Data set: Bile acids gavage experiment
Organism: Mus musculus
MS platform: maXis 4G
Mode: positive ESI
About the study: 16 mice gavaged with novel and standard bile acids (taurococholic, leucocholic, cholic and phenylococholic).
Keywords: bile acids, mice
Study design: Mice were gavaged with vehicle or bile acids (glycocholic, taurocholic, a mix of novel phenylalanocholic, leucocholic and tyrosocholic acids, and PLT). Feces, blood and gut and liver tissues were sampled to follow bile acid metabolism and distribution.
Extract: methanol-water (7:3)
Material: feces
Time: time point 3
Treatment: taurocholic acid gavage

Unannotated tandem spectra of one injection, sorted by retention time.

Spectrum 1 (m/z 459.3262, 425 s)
{95.0939 (4); 105.0735 (6); 107.0890 (4); 109.1056 (5); 122.0649 (4); 131.0910 (4); 133.1015 (8); 134.1031 (7); 151.0810 (11); 175.0171 (4); 181.0865 (4); 187.1483 (4); 191.1043 (4); 191.1399 (4); 239.1847 (4); 247.1794 (6); 266.1776 (4); 293.2151 (4); 309.2440 (4); 371.1883 (4); 453.1641 (4); 459.3282 (100)}

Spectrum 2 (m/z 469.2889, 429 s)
{85.0319 (10); 98.9888 (34); 107.0941 (6); 109.1042 (16); 119.0898 (9); 137.0618 (7); 155.0126 (100); 180.1295 (7); 188.1416 (5); 227.0340 (8); 227.0931 (6); 229.0397 (8); 253.0845 (5); 290.1338 (9); 337.2514 (6); 359.1842 (6); 399.2862 (5); 407.1990 (6); 421.2825 (6); 422.3464 (6); 429.2950 (21); 466.2800 (5)}

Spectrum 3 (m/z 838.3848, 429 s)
{133.0867 (5); 134.0926 (5); 138.0517 (5); 210.0453 (5); 262.1451 (7); 265.2539 (5); 268.1819 (5); 293.2142 (5); 371.8819 (5); 408.3006 (5); 409.2366 (6); 429.2929 (15); 430.2942 (16); 431.3083 (10); 447.2963 (5); 494.1801 (6); 502.2778 (5); 541.3273 (9); 675.2259 (5); 678.2871 (7); 833.5030 (5); 838.3844 (100)}

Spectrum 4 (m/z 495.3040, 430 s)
{86.1004 (9); 98.9893 (50); 104.1098 (14); 107.0889 (6); 141.1290 (6); 147.1231 (6); 155.0103 (100); 173.0267 (11); 173.1397 (7); 184.0753 (55); 192.1128 (6); 197.0077 (6); 197.0458 (6); 206.0509 (6); 212.0625 (6); 247.0800 (8); 296.1498 (7); 422.9967 (6); 429.2919 (6); 457.2632 (6); 478.3261 (6); 495.3062 (22)}

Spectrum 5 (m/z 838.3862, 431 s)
{107.0903 (5); 135.0083 (8); 236.1029 (6); 243.1776 (6); 293.2328 (6); 352.2956 (6); 371.2748 (6); 378.2334 (6); 381.2766 (6); 427.2926 (5); 427.3589 (5); 429.2982 (100); 430.3011 (23); 431.2998 (10); 435.2854 (9); 438.5379 (6); 447.3069 (15); 448.3089 (7); 452.2788 (6); 470.3465 (7); 772.7739 (7); 838.3836 (20)}

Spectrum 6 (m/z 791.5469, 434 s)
{306.2768 (5); 319.2226 (6); 320.2409 (9); 339.1803 (5); 349.2394 (7); 357.2695 (7); 359.2905 (13); 371.2950 (5); 400.3255 (5); 414.1781 (4); 415.2541 (19); 429.3015 (5); 433.2590 (24); 434.2651 (5); 451.2697 (100); 452.2685 (9); 453.2787 (15); 455.2669 (4); 465.2928 (7); 497.3495 (6); 499.3328 (5); 791.5402 (49)}

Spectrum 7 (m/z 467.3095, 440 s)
{93.0647 (2); 98.9892 (4); 125.0653 (2); 149.0982 (2); 151.0753 (2); 152.0827 (3); 155.0131 (3); 165.0952 (4); 172.0553 (2); 173.0578 (3); 193.1240 (3); 194.1250 (2); 206.1162 (2); 214.0856 (2); 251.1624 (2); 290.1473 (2); 295.1585 (2); 315.2299 (2); 317.2418 (41); 318.2513 (8); 421.2672 (3); 467.3096 (100)}

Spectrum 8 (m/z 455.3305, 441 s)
{95.0706 (2); 95.0920 (3); 105.0730 (4); 107.0913 (3); 108.0940 (3); 109.1019 (3); 115.0403 (23); 133.0988 (5); 135.1238 (5); 147.1195 (4); 149.0180 (3); 149.0992 (3); 155.0907 (2); 161.0799 (2); 163.1138 (3); 167.0242 (3); 169.0344 (3); 200.0175 (3); 325.2150 (2); 433.2784 (3); 437.3543 (2); 455.3331 (100)}

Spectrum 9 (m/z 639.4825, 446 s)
{124.0874 (3); 173.1353 (5); 174.1381 (3); 195.0723 (3); 214.0484 (3); 279.2327 (3); 319.2204 (6); 321.2075 (4); 331.2278 (3); 339.2196 (60); 340.2195 (12); 341.2131 (7); 346.2728 (9); 355.2071 (3); 355.2362 (5); 357.2290 (100); 358.2335 (12); 375.2399 (74); 376.2434 (7); 542.2561 (4); 618.9166 (3); 639.4772 (17)}

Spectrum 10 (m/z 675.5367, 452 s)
{95.0914 (10); 121.1061 (7); 133.1039 (10); 147.1059 (5); 161.1330 (7); 163.1151 (6); 177.1083 (9); 179.1469 (7); 195.0992 (6); 197.1542 (6); 243.2111 (11); 261.2213 (11); 279.2309 (100); 297.2408 (31); 298.2406 (8); 311.2587 (10); 329.2690 (10); 536.2511 (6); 546.7459 (5); 565.3712 (5); 594.8515 (5); 658.4584 (5)}

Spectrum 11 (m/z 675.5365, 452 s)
{95.0898 (8); 99.0877 (5); 109.1062 (12); 133.0895 (6); 137.1406 (5); 147.1028 (7); 173.1188 (8); 177.1634 (5); 179.1396 (8); 181.1181 (6); 195.1374 (9); 201.1621 (6); 243.2079 (9); 261.2207 (29); 262.2184 (7); 279.2307 (100); 280.2366 (21); 297.2407 (26); 311.2538 (5); 329.2730 (8); 350.2411 (5); 351.2565 (7)}

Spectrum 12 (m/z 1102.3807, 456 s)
{147.1022 (5); 210.0822 (5); 335.2131 (5); 396.2211 (5); 481.3666 (15); 482.3397 (6); 482.3603 (8); 484.3931 (6); 572.8590 (5); 607.4677 (4); 643.9122 (6); 644.0096 (100); 645.0169 (13); 688.4120 (4); 802.6393 (5); 868.3360 (4); 954.3665 (6); 987.3577 (4)}

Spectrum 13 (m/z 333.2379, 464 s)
{91.0312 (3); 91.0588 (100); 92.0611 (20); 227.0924 (4); 240.2680 (70); 241.2717 (13); 259.1605 (4)}

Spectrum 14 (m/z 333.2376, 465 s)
{91.0592 (100); 92.0619 (14); 93.0665 (3); 105.0710 (2); 186.9871 (2); 193.1243 (2); 240.2670 (58); 241.2681 (11)}

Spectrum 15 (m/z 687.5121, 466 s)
{333.2370 (100); 334.2408 (17); 377.2649 (46); 378.2656 (14)}

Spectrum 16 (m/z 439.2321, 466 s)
{81.0126 (6); 135.1221 (9); 147.1203 (11); 161.0972 (5); 163.0765 (7); 163.1516 (7); 165.0920 (6); 180.0994 (7); 183.1187 (7); 189.2014 (6); 203.1797 (7); 236.1170 (5); 294.1714 (5); 319.1922 (41); 319.3029 (5); 320.1932 (10); 321.2066 (10); 337.2013 (100); 338.2085 (25); 339.2047 (6); 341.2096 (5); 355.2068 (16)}

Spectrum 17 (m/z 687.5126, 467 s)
{113.0685 (4); 158.1262 (3); 159.1147 (3); 173.1253 (4); 186.1108 (4); 191.1176 (5); 195.1237 (3); 213.1265 (3); 240.9294 (4); 256.1366 (3); 301.1030 (3); 307.0894 (3); 333.2397 (100); 334.2411 (20); 338.2739 (3); 355.2770 (3); 377.2644 (23); 378.2647 (9); 379.2822 (3); 381.1941 (3); 598.7516 (4); 685.4258 (7)}

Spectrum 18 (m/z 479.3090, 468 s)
{109.1037 (6); 133.1048 (8); 135.0807 (9); 149.1319 (14); 151.1498 (6); 161.1372 (10); 165.0892 (8); 177.1322 (11); 187.0365 (13); 189.0915 (6); 195.1436 (8); 204.9810 (6); 215.1817 (13); 254.1728 (6); 293.1391 (6); 321.2548 (6); 327.1948 (16); 339.2683 (8); 357.2755 (22); 395.2497 (24); 461.3006 (10); 479.3109 (100)}

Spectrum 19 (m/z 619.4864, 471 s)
{107.0895 (4); 165.0936 (3); 199.0367 (4); 226.0846 (4); 263.1595 (3); 309.2416 (25); 310.2394 (5); 331.2188 (4); 333.1807 (5); 333.2393 (100); 334.2449 (22); 335.2511 (7); 393.9698 (5); 395.2493 (5); 415.9705 (6); 431.3431 (3); 475.9987 (4); 478.0176 (4); 484.2481 (3); 536.2498 (3); 539.9953 (8); 558.0289 (4)}

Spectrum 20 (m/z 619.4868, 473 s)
{135.0048 (32); 149.1360 (29); 182.0804 (30); 199.0239 (55); 216.0359 (29); 262.0438 (28); 279.1469 (30); 293.1426 (52); 295.1504 (49); 309.1509 (31); 309.2390 (66); 333.2362 (100); 335.1293 (32); 335.2557 (90); 348.2883 (80); 410.2105 (28); 447.2373 (30); 477.9725 (43); 484.2415 (39); 485.2195 (39); 504.2589 (34); 540.0069 (70)}

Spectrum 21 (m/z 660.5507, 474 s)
{333.2385 (2); 335.2542 (12); 348.2857 (100); 349.2885 (23); 350.2910 (2)}

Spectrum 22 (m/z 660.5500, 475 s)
{147.1064 (2); 261.1460 (2); 335.2540 (15); 336.2547 (3); 348.2849 (100); 349.2330 (3); 349.2918 (17)}

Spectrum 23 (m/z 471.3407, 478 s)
{165.1266 (5); 180.0997 (5); 207.0999 (5); 214.0993 (5); 241.2010 (5); 245.0702 (4); 295.2049 (4); 321.2757 (34); 322.2787 (8); 353.1946 (5); 422.2931 (7); 469.3078 (6); 471.3404 (100)}

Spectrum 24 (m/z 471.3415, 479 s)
{109.0677 (4); 123.0428 (3); 125.0039 (3); 151.0873 (3); 152.0829 (6); 155.0090 (6); 173.0588 (3); 178.1003 (3); 185.1382 (3); 187.1514 (4); 197.0671 (4); 248.1176 (3); 321.2755 (30); 322.2753 (6); 411.3671 (3); 471.3402 (100)}

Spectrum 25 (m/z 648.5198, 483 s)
{114.1410 (3); 165.0939 (12); 249.0913 (2); 323.1348 (2); 331.2233 (3); 332.2184 (4); 333.2561 (5); 334.2370 (2); 335.2549 (100); 336.2583 (22); 337.1965 (3); 337.2637 (3); 363.1957 (3); 459.2666 (2)}

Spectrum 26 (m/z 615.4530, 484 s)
{97.1037 (6); 109.0668 (5); 180.9982 (5); 193.1608 (5); 202.0620 (5); 203.0193 (5); 235.1935 (5); 250.9203 (5); 278.2134 (5); 279.0627 (5); 290.1702 (7); 303.2252 (6); 307.1532 (6); 307.2235 (100); 331.2208 (95); 332.2254 (12); 335.2574 (11); 349.1686 (5); 435.2020 (5); 437.1978 (5); 462.2688 (11); 497.1914 (6)}

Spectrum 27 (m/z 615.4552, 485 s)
{91.0718 (4); 135.0050 (4); 137.0674 (4); 148.0068 (6); 159.0731 (4); 207.1201 (4); 227.1409 (5); 301.1489 (3); 307.1301 (4); 307.2213 (37); 331.2242 (100); 332.2299 (20); 333.2286 (3); 333.2780 (3); 389.2133 (4); 462.2587 (7); 484.2521 (4); 515.3182 (4); 520.2712 (4); 536.2631 (3); 568.4330 (4)}

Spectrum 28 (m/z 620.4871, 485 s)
{103.0809 (9); 148.0073 (14); 151.1154 (7); 213.1086 (7); 290.0028 (7); 307.1226 (8); 307.2238 (100); 308.2253 (7); 311.2187 (12); 330.2024 (8); 333.2423 (11); 335.2611 (16); 336.2625 (14); 393.9593 (8); 455.3104 (7); 477.9821 (16); 487.2686 (16); 502.2803 (8); 540.0095 (17); 556.3994 (7); 558.0148 (9); 618.3345 (8)}

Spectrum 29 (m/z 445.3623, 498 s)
{120.0858 (4); 121.0742 (7); 123.1112 (4); 135.0040 (5); 135.1165 (6); 137.1016 (4); 141.1241 (5); 152.0701 (4); 161.1395 (5); 165.0601 (5); 165.0938 (100); 166.0898 (12); 179.1102 (5); 181.0529 (6); 188.0710 (4); 195.0700 (8); 237.1185 (5); 251.1269 (6); 262.8653 (5); 335.2215 (5); 412.3207 (6)}

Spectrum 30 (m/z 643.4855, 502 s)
{147.1026 (4); 173.1389 (4); 175.1186 (3); 185.0275 (3); 191.1363 (6); 206.1396 (4); 207.1824 (4); 221.0918 (5); 237.1155 (4); 251.0788 (4); 311.1891 (4); 330.2138 (4); 333.1981 (12); 333.2383 (100); 334.2376 (15); 335.2428 (7); 340.2471 (4); 346.2009 (4); 365.1992 (3); 397.2712 (4); 641.3936 (5); 641.4376 (5)}

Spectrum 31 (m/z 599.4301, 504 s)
{103.0812 (4); 127.1181 (5); 145.0660 (4); 151.0702 (4); 159.1210 (6); 165.0910 (5); 195.1058 (5); 197.0888 (5); 227.1384 (5); 300.1343 (4); 311.1774 (4); 317.2429 (4); 319.1980 (13); 320.1978 (11); 321.0944 (7); 325.2076 (10); 337.2040 (100); 338.2133 (24); 355.2120 (12); 356.2114 (5); 462.2859 (4); 596.2632 (4)}

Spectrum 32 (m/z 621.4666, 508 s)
{87.0520 (4); 95.0891 (6); 99.0876 (4); 109.1073 (3); 147.1049 (5); 173.1406 (3); 201.1652 (3); 213.9339 (3); 289.9123 (4); 304.1603 (4); 307.2245 (9); 337.2353 (40); 337.2677 (17); 338.2316 (8); 338.2765 (7); 396.9818 (3); 477.9955 (3); 540.0024 (6); 554.2803 (3); 558.0129 (4); 619.5428 (3); 621.4653 (100)}

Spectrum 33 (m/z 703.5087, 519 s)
{87.0475 (6); 89.0652 (10); 90.9804 (8); 133.0899 (19); 134.0936 (9); 147.1048 (11); 159.1287 (8); 169.0849 (8); 177.1139 (13); 191.1300 (23); 199.0955 (6); 249.1715 (10); 253.1285 (6); 259.1743 (6); 263.1776 (6); 337.2005 (7); 355.2528 (6); 359.2053 (8); 363.2481 (100); 364.2518 (33); 404.2385 (6); 521.3011 (7)}

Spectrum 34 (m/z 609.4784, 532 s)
{89.0662 (8); 101.0643 (12); 115.0800 (7); 119.0870 (6); 131.0737 (7); 163.1154 (9); 173.1334 (6); 181.0838 (6); 197.0762 (11); 201.1471 (8); 221.1221 (8); 259.2014 (6); 270.9763 (13); 283.2594 (9); 325.2086 (11); 327.2250 (100); 328.2269 (18); 435.2479 (7); 447.2949 (7); 509.2849 (14); 539.2675 (8); 548.3039 (6)}

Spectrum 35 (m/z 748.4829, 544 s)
{87.0500 (8); 117.0976 (7); 133.0892 (22); 143.1097 (13); 147.1020 (13); 159.1392 (13); 161.1183 (10); 177.1119 (23); 186.1280 (6); 191.1287 (32); 193.1330 (6); 199.0902 (8); 203.1618 (7); 205.1430 (28); 213.1131 (10); 235.1506 (7); 249.1696 (10); 257.1298 (9); 264.1851 (6); 385.2329 (100); 386.2359 (24); 403.2283 (9)}

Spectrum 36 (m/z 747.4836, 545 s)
{89.0618 (18); 133.0872 (56); 147.1023 (30); 158.0997 (12); 159.1426 (29); 161.1201 (13); 177.1153 (52); 191.1262 (37); 194.1352 (11); 205.1438 (22); 213.1091 (18); 216.1355 (13); 222.1589 (12); 223.1418 (15); 227.1255 (17); 249.1687 (13); 315.1806 (12); 359.1973 (11); 385.1940 (21); 385.2304 (100); 386.2407 (23); 387.2377 (14)}

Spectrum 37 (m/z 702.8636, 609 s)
{89.0651 (8); 135.0069 (11); 147.1041 (13); 151.0907 (8); 158.9662 (21); 165.1051 (8); 177.1105 (17); 189.1334 (8); 191.1260 (10); 199.0925 (14); 213.1122 (13); 226.9536 (100); 227.1265 (12); 271.1580 (12); 296.9929 (9); 361.8939 (8); 362.9294 (19); 403.2400 (10); 418.2448 (11); 430.9121 (10); 505.3347 (8); 699.4471 (10)}

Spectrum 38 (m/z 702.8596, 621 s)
{133.0865 (10); 158.9661 (13); 163.0091 (6); 205.1418 (5); 216.1241 (5); 226.9518 (100); 237.1086 (6); 243.1233 (6); 293.1200 (5); 294.9439 (7); 331.9963 (5); 362.9222 (7); 367.0304 (5); 410.2380 (5); 444.9009 (5); 445.2151 (5); 447.2915 (8); 569.3074 (5); 577.9099 (5); 634.3696 (5); 639.4030 (5); 661.5025 (5)}

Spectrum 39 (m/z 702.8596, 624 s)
{117.0949 (6); 132.9900 (9); 135.0079 (8); 157.1260 (6); 158.9664 (12); 177.1111 (8); 181.0762 (6); 186.1261 (6); 187.1192 (6); 200.9512 (8); 205.1173 (5); 226.9537 (100); 227.1220 (8); 227.9606 (9); 342.7142 (7); 351.2202 (7); 362.9238 (15); 394.2957 (6); 435.1810 (6); 505.3256 (9); 511.3109 (6); 644.5516 (6)}

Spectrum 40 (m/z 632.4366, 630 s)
{129.0954 (6); 147.0976 (6); 198.0834 (10); 216.9216 (10); 217.1850 (6); 226.9517 (100); 237.1190 (12); 273.0297 (6); 298.9839 (6); 311.1462 (6); 316.0911 (7); 321.1327 (6); 362.9231 (34); 430.9073 (12); 431.0251 (6); 447.3003 (9); 459.4171 (7); 493.1710 (9); 505.3235 (6); 518.7728 (7); 572.5126 (8); 629.5167 (7)}

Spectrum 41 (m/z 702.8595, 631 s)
{90.9808 (8); 117.0989 (6); 158.9644 (20); 176.0655 (6); 197.1161 (5); 199.0941 (6); 203.1667 (5); 226.9497 (100); 294.9336 (12); 311.1465 (5); 312.2067 (5); 362.9222 (17); 364.9003 (5); 369.1790 (5); 381.2532 (5); 410.2185 (5); 416.8694 (5); 429.3314 (6); 430.9128 (5); 529.4582 (5); 546.9719 (5); 621.4048 (9)}

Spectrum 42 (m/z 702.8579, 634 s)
{135.0097 (6); 158.9654 (13); 169.0881 (4); 181.0878 (4); 186.1227 (8); 206.1414 (4); 226.9530 (100); 255.1229 (4); 270.9799 (7); 294.9301 (5); 307.1779 (5); 317.2386 (5); 362.9286 (17); 365.1258 (4); 389.2548 (4); 430.2982 (5); 430.9091 (8); 448.2909 (5); 467.3037 (5); 496.3351 (4); 621.4380 (5); 634.2961 (4)}

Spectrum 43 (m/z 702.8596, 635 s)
{117.0956 (4); 135.0077 (5); 139.1416 (4); 140.0451 (4); 158.9641 (12); 175.1286 (4); 226.9523 (100); 227.9604 (6); 233.1228 (4); 245.0990 (4); 260.0388 (4); 270.9742 (4); 331.0816 (4); 339.2972 (4); 362.9210 (16); 371.2463 (5); 389.2401 (5); 428.1884 (4); 447.2968 (9); 464.8882 (4); 505.3239 (4); 555.8745 (4)}

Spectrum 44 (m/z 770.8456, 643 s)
{158.9704 (7); 177.0926 (5); 177.1186 (5); 186.1290 (5); 192.1559 (5); 193.1207 (7); 196.0654 (5); 205.1472 (7); 215.1398 (12); 226.9521 (100); 294.9378 (7); 309.9110 (5); 315.1723 (9); 351.0493 (5); 362.9284 (24); 385.2589 (6); 389.2108 (6); 430.9057 (21); 461.7636 (5); 504.3431 (5); 505.2749 (5); 589.8022 (5)}

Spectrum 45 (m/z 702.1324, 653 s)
{133.0883 (5); 186.1247 (12); 197.1089 (5); 213.1040 (6); 215.1418 (6); 226.9508 (100); 233.1631 (9); 247.8342 (6); 258.1564 (6); 275.1419 (9); 294.9344 (23); 316.6819 (5); 331.1969 (5); 362.9193 (58); 363.9155 (7); 387.0724 (6); 389.2452 (13); 427.9126 (6); 430.9087 (41); 438.2811 (7); 631.4814 (6); 699.4885 (13)}

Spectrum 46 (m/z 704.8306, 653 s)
{158.9662 (6); 175.1380 (13); 187.1385 (7); 193.0728 (7); 200.9540 (7); 213.0914 (6); 216.1279 (7); 226.9510 (100); 227.9542 (7); 292.8683 (7); 294.9405 (17); 298.9661 (11); 362.9215 (47); 389.2500 (7); 430.9096 (65); 431.9114 (12); 498.8906 (14); 519.3329 (6); 525.8536 (7); 532.4310 (7); 566.9166 (7); 701.4107 (6)}

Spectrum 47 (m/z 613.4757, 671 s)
{121.0607 (4); 135.0066 (16); 151.1135 (5); 158.9641 (6); 160.0354 (5); 175.0330 (7); 181.0905 (5); 195.0701 (5); 197.0775 (4); 213.0884 (5); 218.9212 (5); 226.9462 (7); 270.9771 (13); 272.9731 (4); 279.1338 (6); 282.2841 (4); 283.2581 (9); 325.1247 (5); 333.2481 (4); 411.1847 (4); 610.0717 (8); 613.4785 (100)}

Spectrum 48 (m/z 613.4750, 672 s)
{123.0437 (2); 135.0041 (13); 137.0539 (2); 146.1047 (2); 158.9659 (2); 162.0539 (3); 163.0048 (2); 163.0781 (2); 179.0654 (2); 181.0853 (2); 201.0509 (2); 221.1120 (3); 226.9507 (3); 237.1129 (2); 249.1443 (2); 270.9771 (4); 275.1298 (2); 283.2597 (2); 311.1555 (2); 389.3356 (2); 437.2639 (2); 613.4744 (100)}

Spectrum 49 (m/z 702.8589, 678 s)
{104.0192 (4); 117.0966 (5); 123.0483 (6); 133.0892 (5); 155.0290 (4); 158.9601 (16); 165.0650 (4); 177.1162 (4); 215.1453 (5); 226.9497 (100); 227.1250 (4); 227.9492 (13); 294.9385 (5); 362.9163 (11); 386.2350 (4); 430.9052 (10); 505.3290 (4); 531.4595 (4); 533.3086 (4); 638.5134 (4); 645.3675 (24); 646.3724 (6)}

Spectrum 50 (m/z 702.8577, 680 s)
{158.9673 (17); 173.1086 (4); 175.0341 (4); 176.1363 (4); 179.1023 (6); 183.0596 (4); 189.0517 (4); 193.0845 (4); 222.1603 (4); 226.8956 (4); 226.9527 (100); 227.9532 (6); 270.9719 (6); 280.1506 (4); 289.0575 (4); 294.9395 (12); 362.9306 (13); 499.3769 (4); 569.3752 (6); 636.5075 (4); 645.3613 (6); 646.3707 (5)}

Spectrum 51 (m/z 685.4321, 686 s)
{79.0623 (40); 135.0065 (37); 136.0166 (28); 143.0803 (31); 147.1041 (35); 149.0565 (29); 181.0943 (35); 193.1242 (28); 221.1196 (40); 223.1096 (31); 226.9551 (100); 235.1640 (33); 253.1645 (28); 311.1524 (44); 323.1423 (30); 334.1587 (29); 343.2227 (29); 346.0216 (48); 375.2153 (40); 385.1853 (32); 413.1646 (32); 425.1291 (36)}

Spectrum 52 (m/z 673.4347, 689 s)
{109.0725 (5); 109.8833 (4); 158.9556 (4); 176.0746 (4); 200.9512 (5); 209.1198 (4); 228.0880 (4); 254.1664 (4); 295.1526 (8); 378.9455 (5); 405.1527 (4); 461.2252 (4); 487.2519 (5); 496.4715 (4); 605.3116 (6); 605.3868 (7); 605.4500 (100); 606.4008 (7); 606.4618 (41); 607.4633 (11); 608.4626 (5); 613.5178 (4)}

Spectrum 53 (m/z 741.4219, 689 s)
{135.0058 (4); 173.1540 (4); 220.0320 (3); 226.9459 (7); 230.1414 (4); 237.1087 (4); 257.1561 (3); 270.9724 (7); 306.1483 (4); 311.1095 (3); 325.1537 (3); 367.1696 (6); 381.2681 (4); 385.2092 (4); 425.2006 (4); 457.2170 (4); 469.2163 (4); 484.3091 (4); 605.4517 (100); 606.4561 (44); 607.4516 (14); 739.6411 (3)}

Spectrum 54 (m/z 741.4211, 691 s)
{123.1255 (4); 133.0889 (4); 136.0742 (3); 157.9841 (4); 158.9623 (5); 205.1417 (4); 237.1073 (5); 251.1967 (4); 311.1551 (3); 319.1882 (3); 330.9693 (4); 371.2523 (4); 400.0262 (4); 415.2299 (3); 457.3455 (4); 468.2449 (5); 605.3508 (3); 605.4469 (100); 606.3814 (4); 606.4542 (37); 607.4581 (13); 739.5251 (4)}

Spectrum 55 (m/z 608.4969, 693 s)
{132.9885 (5); 135.0033 (19); 160.0009 (5); 161.0164 (5); 175.0316 (5); 197.0745 (6); 200.9543 (17); 226.9469 (11); 240.9870 (5); 255.2265 (6); 270.9781 (25); 283.2548 (11); 303.2263 (5); 306.2819 (6); 316.2260 (6); 328.2563 (8); 337.1176 (5); 363.2999 (5); 605.4017 (5); 605.4468 (28); 606.4454 (11); 608.4962 (100)}

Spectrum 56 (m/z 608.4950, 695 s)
{132.9705 (4); 135.0045 (22); 153.0978 (4); 158.9667 (6); 200.9528 (11); 237.1150 (4); 268.9799 (4); 270.9779 (14); 293.1403 (5); 295.1532 (4); 306.2932 (4); 311.2884 (3); 326.1551 (3); 328.2585 (17); 329.2591 (4); 362.2418 (3); 405.1915 (4); 517.2657 (3); 582.3773 (3); 605.4482 (16); 606.4528 (14); 608.4998 (100)}

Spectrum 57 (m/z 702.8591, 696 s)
{89.0637 (5); 117.0987 (5); 135.0023 (8); 137.0656 (5); 158.9666 (31); 175.0366 (5); 176.0723 (7); 177.1085 (6); 209.0777 (5); 223.0970 (5); 226.9518 (100); 227.9509 (9); 231.0620 (5); 235.1223 (5); 269.1463 (5); 294.9404 (7); 311.1162 (5); 362.9302 (22); 374.1418 (6); 389.2511 (5); 430.9010 (5); 622.3884 (6)}

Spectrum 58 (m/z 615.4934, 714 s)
{139.0361 (7); 175.0359 (12); 239.0955 (8); 245.9991 (7); 254.1503 (6); 277.1338 (7); 302.1324 (6); 313.1641 (6); 328.0417 (6); 343.1425 (7); 366.8121 (6); 367.0754 (6); 411.2125 (5); 455.2833 (6); 543.4747 (6); 613.5790 (6); 615.4921 (100)}

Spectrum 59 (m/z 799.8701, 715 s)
{90.9798 (6); 117.0945 (5); 118.0960 (6); 132.1041 (6); 139.0790 (6); 157.1242 (6); 158.9648 (20); 175.1257 (6); 177.1102 (7); 180.0781 (6); 186.1215 (6); 206.1317 (7); 226.9519 (100); 227.9611 (12); 247.8331 (7); 341.1591 (5); 363.9329 (8); 494.2542 (5); 498.8973 (6); 512.2602 (6); 526.3180 (5); 781.5018 (6)}

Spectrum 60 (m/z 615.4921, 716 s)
{117.0330 (7); 122.0422 (7); 132.9917 (6); 137.0571 (6); 140.9775 (6); 158.9582 (6); 162.0608 (6); 195.1054 (6); 223.0927 (6); 255.0323 (6); 271.1110 (6); 275.0077 (6); 275.2305 (6); 297.1778 (6); 300.1292 (6); 311.1522 (6); 371.8706 (6); 613.5286 (8); 615.4949 (100)}

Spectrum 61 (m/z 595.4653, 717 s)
{133.0595 (5); 209.0801 (4); 217.0789 (3); 225.0769 (4); 226.9539 (6); 235.1338 (4); 237.1118 (6); 244.8887 (4); 254.1434 (4); 257.0808 (4); 265.0994 (4); 270.9744 (4); 279.1203 (5); 312.1874 (4); 319.0625 (4); 337.2040 (3); 347.1240 (4); 353.1642 (3); 359.2185 (4); 435.2398 (4); 549.2966 (4); 595.4681 (100)}

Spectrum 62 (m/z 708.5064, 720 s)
{195.1029 (7); 197.0821 (8); 200.9527 (6); 223.1003 (6); 226.9494 (15); 270.9774 (9); 298.9769 (14); 326.0241 (6); 369.1933 (8); 495.2635 (66); 496.2612 (15); 551.3317 (82); 552.3323 (30); 607.2894 (6); 607.3895 (100); 608.3910 (46); 609.3883 (13); 639.4860 (8); 663.4566 (65); 664.4492 (32); 665.4559 (8); 708.5042 (12)}

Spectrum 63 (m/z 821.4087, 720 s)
{119.0105 (5); 128.0782 (5); 175.1297 (6); 176.0989 (6); 179.1039 (6); 223.0922 (5); 226.9515 (12); 295.1505 (8); 298.0265 (5); 299.1251 (6); 314.9892 (6); 336.1892 (5); 362.9157 (7); 389.2521 (6); 401.2577 (6); 481.0897 (7); 571.2000 (5); 616.4830 (8); 685.4344 (100); 686.4337 (61); 687.4000 (5); 687.4448 (15)}
